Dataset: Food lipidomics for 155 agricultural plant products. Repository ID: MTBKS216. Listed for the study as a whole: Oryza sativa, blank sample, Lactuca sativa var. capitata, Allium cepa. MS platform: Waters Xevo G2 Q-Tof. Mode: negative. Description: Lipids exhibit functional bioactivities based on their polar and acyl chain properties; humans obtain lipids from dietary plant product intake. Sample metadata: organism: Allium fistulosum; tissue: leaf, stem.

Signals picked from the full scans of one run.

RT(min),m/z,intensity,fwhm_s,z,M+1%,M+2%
0.94,194.083,2.3e2,2,-,-,-
0.94,305.938,3.3e2,2,-,-,-
0.95,297.874,4.7e2,2,-,-,-
0.95,299.869,2.3e2,2,-,-,-
0.95,178.976,2.8e2,3,-,-,-
0.95,195.810,3.4e2,6,-,-,-
0.96,132.869,2.2e2,2,-,-,-
0.96,100.934,5.4e2,2,-,-,-
0.96,158.974,3.3e2,1,-,-,-
0.96,144.882,2.2e2,2,-,-,-
0.96,134.861,2.1e2,2,-,-,-
0.96,313.967,1.8e2,1,-,-,-
0.97,341.051,5.3e2,2,-,-,-
0.97,298.999,3.9e2,3,-,-,-
0.97,206.975,3.5e2,1,-,-,-
0.97,288.754,2.1e2,3,-,-,-
0.97,223.837,1.9e2,3,-,-,-
0.97,255.818,3.6e2,2,-,-,-
0.98,137.008,2.7e2,4,-,-,-
0.98,187.864,2.0e2,4,-,-,-
0.98,199.806,2.0e2,3,-,-,-
0.98,160.844,4.2e2,3,-,-,-
0.98,324.712,3.5e2,2,-,-,-
0.99,210.948,6.4e2,10,-,-,-
1.00,210.944,5.8e2,3,-,-,-
1.00,322.711,4.6e2,3,-,-,-
1.00,669.446,1.9e2,4,-,-,-
1.01,320.715,5.3e2,5,-,-,-
1.01,134.867,3.9e2,3,-,-,-
1.01,256.954,1.9e2,3,-,-,-
1.02,132.866,2.8e2,1,-,-,-
1.02,106.040,2.9e2,2,-,-,-
1.03,109.040,7.1e2,11,-,-,-
1.03,257.820,3.5e2,2,-,-,-
1.03,279.842,2.5e2,3,-,-,-
1.03,102.948,2.4e2,2,-,-,-
1.03,162.836,2.3e2,2,-,-,-
1.03,160.842,3.9e2,4,-,-,-
1.03,158.978,2.8e2,4,-,-,-
1.03,220.845,1.9e2,1,-,-,-
